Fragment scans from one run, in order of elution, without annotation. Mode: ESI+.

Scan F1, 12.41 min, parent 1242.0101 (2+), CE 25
{86.0974  108 | 86.2852  22 | 92.8487  31 | 92.8561  12 | 146.9823  40 | 184.0743  22 | 198.0898  20 | 208.9058  11 | 652.6028  562 | 653.6064  100 | 776.5954  790 | 777.5990  154 | 835.6689  1000 | 836.6730  211 | 1648.3472  26 | 1649.3568  17}

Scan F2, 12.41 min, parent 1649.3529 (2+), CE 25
{86.0973  99 | 86.2858  24 | 92.8493  35 | 146.9823  25 | 184.0739  27 | 198.0897  38 | 208.9067  12 | 652.6024  425 | 653.6060  83 | 776.5949  714 | 777.5986  153 | 835.6684  1000 | 836.6724  240 | 837.6786  11 | 1649.3492  38}

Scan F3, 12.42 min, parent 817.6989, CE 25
{86.0973  46 | 125.0006  27 | 184.0741  1000 | 185.0775  161 | 186.0784  53 | 187.0818  11}

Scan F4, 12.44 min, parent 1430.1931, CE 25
{86.0973  120 | 104.1070  20 | 146.9824  59 | 184.0739  17 | 194.1414  13 | 208.9076  13 | 612.6129  11 | 626.5867  20 | 630.6271  16 | 652.6032  844 | 750.5830  31 | 776.5958  918 | 809.6494  24 | 835.6696  1000}

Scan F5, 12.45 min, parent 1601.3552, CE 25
{86.0974  40 | 104.1079  17 | 125.0005  21 | 184.0740  1000 | 185.0771  22 | 198.0898  12 | 787.6717  31 | 813.6874  30}

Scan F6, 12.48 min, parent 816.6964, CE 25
{86.0973  44 | 125.0005  24 | 184.0741  1000 | 185.0775  34 | 186.0784  24}

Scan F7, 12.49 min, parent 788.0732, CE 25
{86.0974  46 | 125.0005  26 | 184.0741  1000}

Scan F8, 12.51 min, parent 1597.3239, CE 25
{83.3954  33 | 86.0974  158 | 89.9588  35 | 146.9824  71 | 184.0742  58 | 187.6360  12 | 198.0898  49 | 202.4035  12 | 586.5923  12 | 604.6080  14 | 626.5871  734 | 627.5909  149 | 750.5797  937 | 751.5836  201 | 809.6535  1000 | 810.6565  226 | 811.6559  11 | 1597.3158  22}

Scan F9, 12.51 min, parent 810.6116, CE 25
{86.0974  152 | 87.1005  16 | 90.0694  12 | 146.9824  139 | 184.0742  100 | 587.5999  26 | 605.6073  18 | 626.5875  234 | 627.5906  1000 | 750.5806  115 | 751.5836  857}

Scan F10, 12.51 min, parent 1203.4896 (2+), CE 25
{83.3947  22 | 83.4010  11 | 86.0973  104 | 89.9581  26 | 89.9652  12 | 146.9825  46 | 184.0742  34 | 198.0898  20 | 202.4023  10 | 604.6074  11 | 626.5873  529 | 627.5914  94 | 750.5799  819 | 751.5835  168 | 809.6536  1000 | 810.6564  208 | 1596.3235  44 | 1597.3254  24}

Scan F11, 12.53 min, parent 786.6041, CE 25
{86.0974  42 | 125.0004  21 | 184.0742  1000 | 645.5867  21 | 786.6044  53}

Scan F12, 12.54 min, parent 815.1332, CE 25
{86.0973  49 | 104.1079  15 | 125.0005  29 | 184.0741  1000 | 185.0775  123}

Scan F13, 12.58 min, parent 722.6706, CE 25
{85.1021  120 | 102.1286  1000 | 184.0746  10 | 337.1836  12}

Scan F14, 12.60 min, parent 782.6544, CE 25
{81.0707  19 | 83.0864  17 | 85.1020  13 | 86.0974  58 | 95.0867  24 | 97.1020  22 | 109.1017  17 | 121.1018  11 | 125.0004  23 | 125.0971  32 | 135.1175  10 | 146.9825  46 | 171.1024  12 | 184.0742  1000 | 189.1130  48 | 227.1286  175 | 252.2693  16 | 264.2697  113 | 265.2534  14 | 391.3221  50 | 392.2949  13 | 419.3552  22 | 483.3697  141 | 491.3745  47 | 509.3860  136 | 577.5215  148 | 599.5024  53 | 602.5904  46 | 604.6056  12 | 620.5945  12 | 641.5865  23 | 723.4910  35 | 747.6169  44}

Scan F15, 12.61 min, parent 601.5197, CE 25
{81.0708  13 | 83.0865  6 | 95.0866  13 | 97.1022  5 | 109.1022  10 | 121.1022  7 | 601.5195  1000}

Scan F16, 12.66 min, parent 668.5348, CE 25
{88.1129  11 | 102.1284  16 | 164.1707  11 | 327.2282  11 | 328.2317  13 | 339.2863  18 | 340.2840  10 | 341.3004  12 | 342.3076  11 | 383.2545  14 | 384.2600  22 | 395.3185  15 | 473.9828  12 | 633.5599  33 | 668.5280  1000}

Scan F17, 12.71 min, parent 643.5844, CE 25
{160.8744  582 | 160.8911  355 | 303.2290  321 | 337.2746  601 | 341.3059  699 | 359.2563  1000}

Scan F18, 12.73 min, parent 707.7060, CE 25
{88.1130  1000 | 264.2696  44 | 602.5951  20}

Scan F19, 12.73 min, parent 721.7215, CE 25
{102.1286  1000 | 184.0741  11 | 264.2699  44 | 602.5930  15}

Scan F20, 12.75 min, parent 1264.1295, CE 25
{616.5667  240 | 617.5719  78 | 642.5824  1000 | 643.5378  413 | 644.5389  29 | 669.5452  107 | 670.5510  30}

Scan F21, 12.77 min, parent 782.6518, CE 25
{79.0552  11 | 81.0708  38 | 83.0864  22 | 85.1021  11 | 86.0973  57 | 93.0705  19 | 95.0865  40 | 97.1020  27 | 107.0863  16 | 109.1021  30 | 121.1021  21 | 123.1171  11 | 125.0002  23 | 125.0969  31 | 135.1173  16 | 146.9828  25 | 184.0742  1000 | 189.1131  55 | 227.1286  196 | 265.2539  12 | 294.3177  10 | 363.2907  169 | 391.3222  181 | 392.2947  44 | 417.3375  12 | 420.3253  48 | 483.3695  86 | 491.3745  77 | 509.3858  210 | 577.5222  123 | 599.5069  29 | 641.5840  18 | 723.4961  17 | 747.6156  86}

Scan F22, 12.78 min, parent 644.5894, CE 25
{161.1245  1000 | 161.1408  563 | 228.1197  580 | 228.1431  447 | 337.2733  517 | 339.2870  420 | 340.2936  622 | 341.3045  456 | 359.2557  545 | 360.2598  469 | 580.5861  496}

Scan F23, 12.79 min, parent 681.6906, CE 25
{88.1130  1000 | 264.2697  44 | 576.5735  23}

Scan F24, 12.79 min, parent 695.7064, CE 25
{102.1286  1000 | 264.2696  71 | 282.2803  12 | 576.5732  27}

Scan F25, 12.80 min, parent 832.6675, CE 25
{184.0742  6 | 208.1562  12 | 208.1814  5 | 832.6663  1000}

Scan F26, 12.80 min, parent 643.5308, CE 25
{160.8746  943 | 160.8911  492 | 337.2753  500 | 339.2909  823 | 359.2573  736 | 361.2729  729 | 579.5921  1000}

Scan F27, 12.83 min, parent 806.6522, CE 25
{184.0742  72 | 806.6510  1000}

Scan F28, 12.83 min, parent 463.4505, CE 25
{115.8575  11 | 360.0305  15 | 407.3868  8 | 430.0937  6 | 463.4502  1000}

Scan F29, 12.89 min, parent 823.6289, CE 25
{84.9524  27 | 86.0974  132 | 146.9824  106 | 160.1429  11 | 184.0741  15 | 600.6089  23 | 618.6238  18 | 640.6029  1000 | 640.7062  15 | 764.5960  862}

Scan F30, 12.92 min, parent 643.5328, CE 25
{160.8897  1000}

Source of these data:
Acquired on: Thermo Q Exactive Plus Orbitrap
Sample: run type: pooled QC; method: positive mode, reversed phase C18; chromatography: Reversed phase; ACQUITY UPLC CSH C18 (100 x 2.1mm,1.7um); material: Liver
Title: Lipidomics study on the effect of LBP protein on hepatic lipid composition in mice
